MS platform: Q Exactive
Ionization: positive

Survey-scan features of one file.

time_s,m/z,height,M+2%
217,231.097,4.6e5,-
217,271.092,3.2e5,-
217,155.045,2.4e5,-
217,442.099,8.6e4,-
217,231.124,6.4e4,-
217,415.211,5.2e4,-
218,289.103,3.7e5,-
218,515.079,1.8e5,-
218,686.191,1.1e5,-
218,203.066,5.5e4,-
218,514.083,4.9e4,-
220,284.060,1.6e5,-
220,393.131,1.2e5,-
220,672.175,7.7e4,-
220,531.054,7.4e4,-
220,509.129,5.3e4,-
220,375.120,5.1e4,-
221,337.129,2.0e5,-
221,213.087,1.4e5,-
221,230.066,1.3e5,-
221,126.055,9.7e4,-
221,88.039,8.6e4,-
221,250.092,8.2e4,-
221,185.101,6.8e4,-
221,123.100,6.0e4,-
221,137.035,5.7e4,-
221,542.153,5.4e4,-
221,365.123,4.8e4,-
223,180.078,4.0e5,-
223,249.072,1.6e5,-
223,461.358,9.8e4,-
223,392.130,9.0e4,-
223,180.073,8.9e4,-
223,664.210,8.4e4,-
223,268.129,8.0e4,-
223,565.166,7.2e4,-
223,227.102,6.9e4,-
223,631.187,6.4e4,-
223,600.158,6.1e4,-
224,252.108,2.7e5,-
224,144.066,1.2e5,-
224,462.074,1.0e5,-
224,488.178,9.8e4,-
224,543.185,8.2e4,-
224,111.055,6.6e4,-
224,180.103,6.3e4,-
224,164.067,6.2e4,-
224,646.180,6.2e4,-
226,632.183,1.9e5,-
226,180.023,1.7e5,-
226,74.060,1.4e5,-
226,100.076,6.2e4,-
226,243.183,5.3e4,-
227,181.084,2.1e5,-
227,121.076,9.1e4,-
229,220.082,3.0e5,-
229,366.120,2.2e5,-
229,72.044,2.2e5,-
229,356.135,2.1e5,-
229,420.094,1.8e5,-
229,200.092,1.1e5,-
229,394.114,8.8e4,-
229,84.508,8.6e4,-
229,384.130,8.0e4,-
230,139.087,1.6e5,-
230,650.194,1.5e5,-
230,421.078,9.3e4,-
230,368.136,7.7e4,-
230,675.187,6.4e4,-
230,949.164,5.4e4,-
232,180.080,3.0e5,-
232,494.100,2.7e5,-
232,180.149,1.8e5,-
232,460.074,1.5e5,-
232,226.118,1.0e5,-
232,544.169,8.7e4,-
232,279.058,8.0e4,-
232,508.075,6.8e4,-
232,283.064,6.0e4,-
232,302.071,5.1e4,-
233,458.119,2.0e5,-
233,180.152,1.7e5,-
233,158.094,6.8e4,-
233,217.107,6.1e4,-
235,287.087,2.5e5,-
235,504.173,1.1e5,-
235,172.061,9.1e4,-
235,112.039,8.9e4,-
235,433.331,8.0e4,-
235,143.089,7.9e4,-
235,674.174,7.8e4,-
235,224.128,5.7e4,-
236,144.079,1.9e5,-
236,206.083,1.3e5,-
236,214.119,1.1e5,-
236,477.045,1.0e5,-
236,301.119,9.8e4,-
236,143.127,9.7e4,-
236,84.508,9.6e4,-
236,491.150,8.0e4,-
236,216.098,7.7e4,-
236,486.089,7.6e4,-
236,229.051,7.3e4,-
236,310.113,6.8e4,-
236,249.108,6.1e4,-
236,87.399,5.7e4,-
236,467.119,5.6e4,-
238,495.102,8.8e4,-
238,409.052,6.4e4,-
238,419.098,5.0e4,-
238,200.119,4.9e4,-
239,423.141,1.5e5,-
239,481.195,1.3e5,-
239,394.098,5.8e4,-
241,587.222,3.0e5,-
241,509.071,2.1e5,-
241,344.117,1.8e5,-
241,403.044,1.2e5,-
241,119.090,8.6e4,-
241,600.241,8.1e4,-
241,542.153,8.0e4,-
241,266.087,8.0e4,-
241,309.227,7.5e4,-
242,492.100,3.5e5,-
242,167.045,3.0e5,-
242,126.074,1.2e5,-
242,286.079,9.3e4,-
244,200.103,1.2e5,-
244,484.147,1.1e5,-
244,496.128,7.9e4,-
244,588.158,6.9e4,-
244,572.163,6.1e4,-
245,490.146,4.2e5,-
245,191.066,1.1e5,-
245,586.225,9.9e4,-
245,420.318,8.8e4,-
245,236.076,6.7e4,-
245,412.111,6.6e4,-
247,173.092,3.6e5,-
247,530.079,1.7e5,-
247,453.103,1.3e5,-
247,280.102,1.0e5,-
247,723.120,8.5e4,-
248,454.100,3.2e5,-
248,203.055,2.9e5,-
248,347.078,2.8e5,-
248,137.035,2.4e5,-
248,386.074,2.2e5,-
248,618.167,1.5e5,-
248,487.100,1.3e5,-
248,632.147,1.2e5,-
248,447.105,1.1e5,-
248,233.046,1.1e5,-
248,443.110,8.5e4,-
248,172.153,7.9e4,-
248,133.050,7.7e4,-
248,319.083,6.6e4,-
250,344.045,3.5e5,-
250,403.065,2.1e5,-
250,600.158,1.4e5,-
250,115.087,1.2e5,-
250,700.154,1.2e5,-
250,143.034,1.1e5,-
250,854.568,8.6e4,-
250,157.013,6.6e4,-
251,430.064,9.7e4,-
251,343.048,9.7e4,-
251,310.094,9.5e4,-
251,187.041,8.4e4,-
253,431.060,3.7e5,-
253,311.037,3.4e5,-
253,491.024,3.2e5,-
253,474.054,2.5e5,-
253,450.141,2.3e5,-
253,412.089,2.1e5,-
253,467.132,1.8e5,-
253,261.001,1.7e5,-
253,574.069,1.7e5,-
253,189.039,1.5e5,-
253,569.211,1.4e5,-
253,586.141,1.3e5,-
253,218.139,1.2e5,-
253,422.022,1.2e5,-
253,415.115,1.2e5,-
253,447.034,1.2e5,-
253,87.399,1.0e5,-
253,718.164,9.4e4,-
253,227.103,8.5e4,-
253,137.046,8.4e4,-
253,568.149,7.2e4,-
253,317.098,7.0e4,-
254,180.096,2.1e5,-
254,790.560,1.8e5,-
254,84.508,1.6e5,-
254,400.114,1.3e5,-
254,502.084,1.2e5,-
254,439.136,1.1e5,-
254,527.154,9.8e4,-
254,497.142,9.1e4,-
254,363.072,9.0e4,-
